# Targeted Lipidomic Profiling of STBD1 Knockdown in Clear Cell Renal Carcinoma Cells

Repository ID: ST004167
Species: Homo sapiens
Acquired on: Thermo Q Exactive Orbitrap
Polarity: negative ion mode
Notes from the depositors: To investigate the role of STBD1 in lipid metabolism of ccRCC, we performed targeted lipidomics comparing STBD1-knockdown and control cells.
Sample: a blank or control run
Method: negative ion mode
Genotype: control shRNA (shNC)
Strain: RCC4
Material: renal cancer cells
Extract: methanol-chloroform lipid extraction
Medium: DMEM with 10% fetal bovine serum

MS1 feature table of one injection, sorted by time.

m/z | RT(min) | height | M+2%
473.3064 | 17.18 | 4.5e4 | -
294.9506 | 17.18 | 2.7e4 | -
1465.9685 | 17.18 | 1.5e4 | -
439.8269 | 17.18 | 1.3e4 | -
222.1577 | 17.18 | 1.1e4 | -
489.2783 | 17.18 | 1.1e4 | -
832.7589 | 17.23 | 1.7e4 | -
575.8635 | 17.23 | 1.6e4 | -
702.5166 | 17.26 | 1.1e4 | -
287.2230 | 17.26 | 1.1e4 | -
720.7891 | 17.28 | 1.2e4 | -
309.8952 | 17.28 | 1.2e4 | -
718.8552 | 17.28 | 1.2e4 | -
823.7655 | 17.28 | 1.0e4 | -
784.8298 | 17.31 | 1.5e4 | -
988.7930 | 17.31 | 1.4e4 | -
405.2682 | 17.31 | 1.1e4 | -
285.2438 | 17.31 | 1.0e4 | -
987.7916 | 17.34 | 1.4e4 | -
240.8708 | 17.34 | 1.3e4 | -
220.8450 | 17.34 | 1.2e4 | -
312.8851 | 17.34 | 1.0e4 | -
210.1132 | 17.34 | 1.0e4 | -
774.8001 | 17.39 | 2.2e4 | -
754.7421 | 17.39 | 2.1e4 | -
504.8475 | 17.39 | 1.6e4 | -
436.8599 | 17.39 | 1.2e4 | -
645.7865 | 17.39 | 1.2e4 | -
730.8180 | 17.39 | 1.1e4 | -
706.8127 | 17.42 | 2.9e4 | -
662.8307 | 17.42 | 1.6e4 | -
713.7738 | 17.42 | 1.3e4 | -
416.8020 | 17.42 | 1.2e4 | -
595.8598 | 17.44 | 2.6e4 | -
673.8758 | 17.44 | 1.8e4 | -
643.8512 | 17.44 | 1.5e4 | -
565.8346 | 17.44 | 1.3e4 | -
642.7725 | 17.44 | 1.2e4 | -
331.1769 | 17.44 | 1.0e4 | -
840.7901 | 17.47 | 2.2e4 | -
214.1446 | 17.47 | 1.6e4 | -
255.1238 | 17.47 | 1.3e4 | -
571.8696 | 17.47 | 1.3e4 | -
429.2807 | 17.47 | 1.3e4 | -
345.1921 | 17.47 | 1.2e4 | -
343.2494 | 17.47 | 1.1e4 | -
586.8114 | 17.47 | 1.1e4 | -
508.7947 | 17.47 | 1.1e4 | -
328.1688 | 17.50 | 2.1e4 | -
822.7303 | 17.50 | 1.5e4 | -
721.8056 | 17.50 | 1.3e4 | -
672.8596 | 17.50 | 1.1e4 | -
643.7898 | 17.52 | 1.5e4 | -
820.7328 | 17.52 | 1.4e4 | -
420.8973 | 17.52 | 1.3e4 | -
562.8243 | 17.55 | 1.2e4 | -
443.3015 | 17.55 | 1.1e4 | -
1102.8803 | 17.58 | 1.4e4 | -
797.6042 | 17.58 | 1.4e4 | -
405.2680 | 17.58 | 1.3e4 | -
212.7855 | 17.58 | 1.1e4 | -
518.8244 | 17.58 | 1.0e4 | -
830.7614 | 17.60 | 2.0e4 | -
431.2595 | 17.60 | 1.7e4 | -
426.8482 | 17.63 | 1.3e4 | -
746.7099 | 17.65 | 1.5e4 | -
584.8142 | 17.65 | 1.4e4 | -
303.1452 | 17.65 | 1.3e4 | -
708.8275 | 17.65 | 1.2e4 | -
251.0924 | 17.65 | 1.1e4 | -
552.1208 | 17.68 | 2.5e4 | -
731.8341 | 17.68 | 1.6e4 | -
567.7701 | 17.68 | 1.5e4 | -
789.7930 | 17.68 | 1.2e4 | -
554.1174 | 17.71 | 2.1e4 | -
287.2230 | 17.71 | 1.0e4 | -
283.1706 | 17.73 | 6.6e4 | -
207.0659 | 17.73 | 1.4e4 | -
404.8968 | 17.73 | 1.1e4 | -
205.0503 | 17.73 | 1.0e4 | -
678.7228 | 17.76 | 1.8e4 | -
277.1446 | 17.76 | 1.5e4 | -
529.8694 | 17.76 | 1.3e4 | -
420.8973 | 17.76 | 1.1e4 | -
723.8026 | 17.76 | 1.0e4 | -
359.8764 | 17.79 | 1.4e4 | -
281.2125 | 17.81 | 1.2e4 | -
655.8152 | 17.81 | 1.2e4 | -
715.4535 | 17.81 | 1.1e4 | -
271.9215 | 17.84 | 1.3e4 | -
812.7016 | 17.84 | 1.1e4 | -
1101.8766 | 17.84 | 1.1e4 | -
212.0926 | 17.84 | 1.0e4 | -
255.8222 | 17.86 | 8.5e4 | -
644.7703 | 17.86 | 1.6e4 | -
275.1139 | 17.86 | 1.4e4 | -
257.8192 | 17.89 | 9.2e4 | -
233.9304 | 17.89 | 2.0e4 | -
251.0924 | 17.89 | 1.5e4 | -
362.1670 | 17.89 | 1.4e4 | -
226.9625 | 17.89 | 1.4e4 | -
402.7792 | 17.89 | 1.0e4 | -
698.7794 | 17.92 | 1.1e4 | -
269.1550 | 17.94 | 6.0e4 | -
661.5183 | 17.94 | 1.6e4 | -
509.1479 | 17.94 | 1.3e4 | -
489.2780 | 17.94 | 1.3e4 | -
691.5383 | 17.94 | 1.1e4 | -
674.7286 | 17.97 | 1.8e4 | -
734.6846 | 17.97 | 1.4e4 | -
429.2810 | 17.97 | 1.4e4 | -
259.8162 | 18.05 | 3.5e4 | -
283.2281 | 18.05 | 1.6e4 | -
656.6679 | 18.05 | 1.2e4 | -
604.8717 | 18.05 | 1.2e4 | -
519.1460 | 18.05 | 1.1e4 | -
243.1796 | 18.05 | 1.0e4 | -
379.2688 | 18.08 | 5.1e4 | -
220.1466 | 18.08 | 2.1e4 | -
289.8906 | 18.08 | 1.0e4 | -
206.8504 | 18.08 | 1.0e4 | -
489.7538 | 18.10 | 1.3e4 | -
328.7568 | 18.10 | 1.3e4 | -
216.8793 | 18.10 | 1.2e4 | -
506.1317 | 18.13 | 1.1e4 | -
368.8720 | 18.16 | 1.5e4 | -
530.7222 | 18.18 | 2.2e4 | -
367.2447 | 18.18 | 1.3e4 | -
233.9145 | 18.18 | 1.1e4 | -
373.8364 | 18.27 | 2.0e4 | -
561.8403 | 18.27 | 1.1e4 | -
664.6998 | 18.27 | 1.0e4 | -
249.1495 | 18.27 | 1.0e4 | -
312.8849 | 18.27 | 1.0e4 | -
487.1098 | 18.30 | 1.1e4 | -
520.6933 | 18.32 | 1.4e4 | -
324.7628 | 18.32 | 1.0e4 | -
404.8968 | 18.32 | 1.0e4 | -
643.7897 | 18.32 | 1.0e4 | -
461.8819 | 18.35 | 1.1e4 | -
209.0816 | 18.35 | 1.1e4 | -
430.9260 | 18.38 | 1.2e4 | -
532.7193 | 18.40 | 1.9e4 | -
297.8172 | 18.40 | 1.8e4 | -
454.7033 | 18.40 | 1.5e4 | -
1265.9811 | 18.40 | 1.4e4 | -
325.2026 | 18.40 | 1.1e4 | -
339.2003 | 18.43 | 2.2e4 | -
329.2337 | 18.43 | 1.4e4 | -
269.1396 | 18.43 | 1.3e4 | -
483.8240 | 18.43 | 1.1e4 | -
421.2270 | 18.46 | 1.0e5 | -
473.2830 | 18.46 | 1.0e5 | -
221.1544 | 18.46 | 6.1e4 | -
214.7829 | 18.46 | 3.7e4 | -
241.7577 | 18.46 | 3.1e4 | -
216.7803 | 18.46 | 3.0e4 | -
350.1259 | 18.46 | 2.1e4 | -
212.8491 | 18.46 | 2.1e4 | -
210.8484 | 18.46 | 1.6e4 | -
206.8504 | 18.46 | 1.5e4 | -
209.8495 | 18.46 | 1.3e4 | -
300.7271 | 18.46 | 1.1e4 | -
313.1659 | 18.46 | 1.0e4 | -
346.8823 | 18.49 | 4.4e4 | -
201.1492 | 18.49 | 2.2e4 | -
359.2080 | 18.49 | 1.5e4 | -
419.1223 | 18.51 | 1.4e4 | -
343.2493 | 18.51 | 1.2e4 | -
276.8328 | 18.54 | 5.3e4 | -
311.1876 | 18.54 | 1.1e4 | -
293.8232 | 18.57 | 2.5e4 | -
485.3485 | 18.57 | 1.7e4 | -
257.1394 | 18.57 | 1.6e4 | -
289.1295 | 18.57 | 1.5e4 | -
311.1689 | 18.57 | 1.4e4 | -
501.8563 | 18.57 | 1.2e4 | -
281.2125 | 18.57 | 1.1e4 | -
295.8201 | 18.59 | 3.3e4 | -
220.8709 | 18.59 | 2.6e4 | -
600.7069 | 18.59 | 2.2e4 | -
493.2424 | 18.59 | 1.3e4 | -
346.8174 | 18.62 | 3.0e4 | -
462.7349 | 18.62 | 2.1e4 | -
522.6903 | 18.62 | 1.5e4 | -
504.6298 | 18.62 | 1.1e4 | -
270.7981 | 18.65 | 4.7e4 | -
412.8080 | 18.65 | 3.2e4 | -
201.8016 | 18.65 | 2.8e4 | -
326.7598 | 18.65 | 2.0e4 | -
279.1637 | 18.65 | 1.8e4 | -
329.1526 | 18.65 | 1.4e4 | -
255.1238 | 18.65 | 1.4e4 | -
443.3015 | 18.65 | 1.2e4 | -
410.8680 | 18.65 | 1.1e4 | -
310.9313 | 18.65 | 1.1e4 | -
216.9338 | 18.67 | 2.9e4 | -
303.8520 | 18.67 | 2.7e4 | -
470.7665 | 18.67 | 2.6e4 | -
272.7952 | 18.67 | 1.8e4 | -
212.9106 | 18.67 | 1.7e4 | -
1265.9804 | 18.67 | 1.7e4 | -
497.1057 | 18.67 | 1.6e4 | -
237.1084 | 18.67 | 1.5e4 | -
303.1453 | 18.67 | 1.4e4 | -
213.0554 | 18.67 | 1.2e4 | -
394.7473 | 18.67 | 1.1e4 | -
625.7285 | 18.67 | 1.1e4 | -
221.8787 | 18.67 | 1.0e4 | -
268.8011 | 18.70 | 6.9e4 | -
354.8492 | 18.70 | 4.8e4 | -
482.7924 | 18.70 | 4.7e4 | -
344.8204 | 18.70 | 2.8e4 | -
227.1650 | 18.70 | 1.6e4 | -
353.7788 | 18.70 | 1.5e4 | -
565.7730 | 18.70 | 1.1e4 | -
293.1675 | 18.70 | 1.0e4 | -
464.7317 | 18.73 | 2.2e4 | -
325.1846 | 18.73 | 1.6e4 | -
431.7950 | 18.73 | 1.4e4 | -
406.7731 | 18.73 | 1.3e4 | -
380.2717 | 18.73 | 1.3e4 | -
355.7759 | 18.73 | 1.2e4 | -
345.1921 | 18.73 | 1.2e4 | -
351.1348 | 18.76 | 2.9e4 | -
213.0149 | 18.76 | 2.1e4 | -
253.1446 | 18.76 | 1.5e4 | -
635.7573 | 18.76 | 1.4e4 | -
658.6655 | 18.76 | 1.4e4 | -
578.6520 | 18.76 | 1.1e4 | -
344.8855 | 18.78 | 5.0e4 | -
416.8020 | 18.78 | 1.9e4 | -
402.7794 | 18.78 | 1.8e4 | -
743.4855 | 18.78 | 1.0e4 | -
239.7603 | 18.81 | 1.2e4 | -
209.0817 | 18.84 | 1.2e4 | -
298.2471 | 18.84 | 1.2e4 | -
436.8771 | 18.84 | 1.0e4 | -
404.7761 | 18.86 | 2.0e4 | -
502.6329 | 18.86 | 1.3e4 | -
361.8107 | 18.86 | 1.0e4 | -
278.8298 | 18.89 | 5.9e4 | -
542.7480 | 18.89 | 2.6e4 | -
736.6814 | 18.89 | 1.1e4 | -
493.1120 | 18.92 | 5.6e4 | -
266.8041 | 18.92 | 4.6e4 | -
414.8049 | 18.92 | 3.7e4 | -
323.1068 | 18.92 | 1.6e4 | -
359.8755 | 18.92 | 1.4e4 | -
483.8242 | 18.92 | 1.4e4 | -
454.7033 | 18.92 | 1.3e4 | -
487.1100 | 18.92 | 1.3e4 | -
221.0817 | 18.92 | 1.2e4 | -
529.8693 | 18.92 | 1.1e4 | -
427.8624 | 18.92 | 1.0e4 | -
336.7887 | 18.94 | 2.2e4 | -
297.2074 | 18.94 | 1.5e4 | -
363.8077 | 18.94 | 1.3e4 | -
384.7187 | 18.94 | 1.1e4 | -
495.1090 | 18.97 | 4.3e4 | -
497.7857 | 18.97 | 1.9e4 | -
317.9657 | 18.97 | 1.6e4 | -
210.8420 | 19.00 | 1.9e4 | -
208.8447 | 19.00 | 1.8e4 | -
224.8800 | 19.00 | 1.3e4 | -
386.7157 | 19.00 | 1.2e4 | -
656.6685 | 19.00 | 1.2e4 | -
547.7122 | 19.00 | 1.1e4 | -
571.8691 | 19.00 | 1.1e4 | -
578.6524 | 19.00 | 1.1e4 | -
820.7328 | 19.00 | 1.1e4 | -
610.7354 | 19.03 | 2.8e4 | -
284.1740 | 19.03 | 1.9e4 | -
452.7061 | 19.03 | 1.5e4 | -
716.8409 | 19.03 | 1.3e4 | -
270.1583 | 19.06 | 1.3e4 | -
280.8269 | 19.08 | 3.5e4 | -
290.8559 | 19.08 | 3.2e4 | -
310.9057 | 19.08 | 1.5e4 | -
608.1932 | 19.08 | 1.4e4 | -
400.9093 | 19.08 | 1.1e4 | -
313.2020 | 19.08 | 1.0e4 | -
272.2314 | 19.08 | 1.0e4 | -
429.7981 | 19.08 | 1.0e4 | -
496.1030 | 19.11 | 5.6e4 | -
361.8724 | 19.11 | 1.2e4 | -
458.1293 | 19.11 | 1.2e4 | -
208.0976 | 19.11 | 1.2e4 | -
269.1760 | 19.14 | 1.8e4 | -
232.9314 | 19.14 | 1.7e4 | -
253.1446 | 19.14 | 1.3e4 | -
390.8702 | 19.14 | 1.2e4 | -
662.8301 | 19.14 | 1.1e4 | -
285.1709 | 19.14 | 1.0e4 | -
328.7568 | 19.16 | 1.4e4 | -
287.2230 | 19.16 | 1.3e4 | -
253.1082 | 19.16 | 1.2e4 | -
574.7857 | 19.16 | 1.2e4 | -
239.1650 | 19.16 | 1.1e4 | -
265.8392 | 19.16 | 1.1e4 | -
643.8503 | 19.16 | 1.1e4 | -
277.1445 | 19.19 | 1.4e4 | -
281.2124 | 19.19 | 1.1e4 | -
731.8344 | 19.24 | 1.2e4 | -
518.1863 | 19.27 | 1.5e4 | -
792.8602 | 19.27 | 1.3e4 | -
567.7700 | 19.27 | 1.3e4 | -
850.8195 | 19.27 | 1.3e4 | -
385.9534 | 19.27 | 1.2e4 | -
361.8107 | 19.27 | 1.1e4 | -
485.8208 | 19.27 | 1.1e4 | -
342.2371 | 19.27 | 1.0e4 | -
448.8392 | 19.30 | 1.3e4 | -
522.6904 | 19.30 | 1.3e4 | -
225.1494 | 19.30 | 1.2e4 | -
309.1714 | 19.30 | 1.2e4 | -
736.6813 | 19.30 | 1.1e4 | -
368.8720 | 19.30 | 1.1e4 | -
594.1678 | 19.30 | 1.0e4 | -
606.1958 | 19.33 | 1.7e4 | -
443.3015 | 19.33 | 1.5e4 | -
221.9026 | 19.33 | 1.4e4 | -
329.1527 | 19.33 | 1.3e4 | -
789.7928 | 19.33 | 1.2e4 | -
446.9062 | 19.33 | 1.1e4 | -
305.8490 | 19.35 | 2.4e4 | -
514.1635 | 19.35 | 1.3e4 | -
221.8787 | 19.35 | 1.3e4 | -
431.8566 | 19.35 | 1.2e4 | -
348.8793 | 19.38 | 1.9e4 | -
281.1759 | 19.38 | 1.0e4 | -
230.8997 | 19.41 | 3.8e4 | -
427.8622 | 19.41 | 1.3e4 | -
580.6491 | 19.41 | 1.2e4 | -
331.1767 | 19.41 | 1.2e4 | -
239.0923 | 19.41 | 1.1e4 | -
487.8182 | 19.41 | 1.1e4 | -
436.8772 | 19.41 | 1.1e4 | -
205.0502 | 19.41 | 1.0e4 | -
334.7917 | 19.41 | 1.0e4 | -
237.1085 | 19.43 | 1.3e4 | -
327.2543 | 19.43 | 1.3e4 | -
406.7732 | 19.43 | 1.2e4 | -
652.8016 | 19.46 | 1.0e4 | -
666.6972 | 19.49 | 2.2e4 | -
457.3175 | 19.49 | 1.7e4 | -
484.7894 | 19.52 | 2.6e4 | -
588.6811 | 19.52 | 1.7e4 | -
359.8754 | 19.52 | 1.2e4 | -
429.7979 | 19.52 | 1.2e4 | -
312.7515 | 19.52 | 1.1e4 | -
498.9135 | 19.52 | 1.1e4 | -
412.8653 | 19.52 | 1.0e4 | -
538.1506 | 19.55 | 1.8e4 | -
400.9094 | 19.55 | 1.1e4 | -
441.8239 | 19.57 | 2.1e4 | -
248.9862 | 19.57 | 1.8e4 | -
596.7127 | 19.57 | 1.5e4 | -
746.7108 | 19.57 | 1.3e4 | -
436.8596 | 19.57 | 1.2e4 | -
703.7451 | 19.57 | 1.1e4 | -
313.8808 | 19.60 | 3.7e4 | -
218.8737 | 19.60 | 2.3e4 | -
380.2720 | 19.60 | 1.7e4 | -
557.7410 | 19.60 | 1.3e4 | -
382.2835 | 19.60 | 1.3e4 | -
648.6367 | 19.60 | 1.1e4 | -
340.9403 | 19.60 | 1.0e4 | -
538.7538 | 19.63 | 2.2e4 | -
383.8652 | 19.63 | 2.1e4 | -
664.7003 | 19.63 | 1.4e4 | -
489.7538 | 19.63 | 1.3e4 | -
427.8623 | 19.63 | 1.2e4 | -
219.8624 | 19.63 | 1.2e4 | -
259.9359 | 19.63 | 1.2e4 | -
518.1431 | 19.65 | 7.5e4 | -
483.1694 | 19.65 | 1.9e4 | -
212.8492 | 19.65 | 1.8e4 | -
520.6934 | 19.65 | 1.6e4 | -
270.1582 | 19.65 | 1.4e4 | -
254.0013 | 19.65 | 1.4e4 | -
251.0924 | 19.65 | 1.4e4 | -
352.9095 | 19.65 | 1.3e4 | -
309.2075 | 19.65 | 1.3e4 | -
313.2021 | 19.65 | 1.2e4 | -
237.1083 | 19.65 | 1.1e4 | -
460.7382 | 19.65 | 1.1e4 | -
497.1386 | 19.68 | 1.6e4 | -
314.2423 | 19.68 | 1.3e4 | -
551.8122 | 19.71 | 1.4e4 | -
516.1899 | 19.71 | 1.4e4 | -
571.8691 | 19.71 | 1.0e4 | -
498.1006 | 19.73 | 1.0e4 | -
298.8875 | 19.76 | 9.0e4 | -
608.7388 | 19.76 | 3.5e4 | -
1265.9815 | 19.76 | 1.5e4 | -
608.1932 | 19.76 | 1.5e4 | -
506.7980 | 19.76 | 1.3e4 | -
208.8448 | 19.76 | 1.0e4 | -
242.9434 | 19.79 | 1.2e4 | -
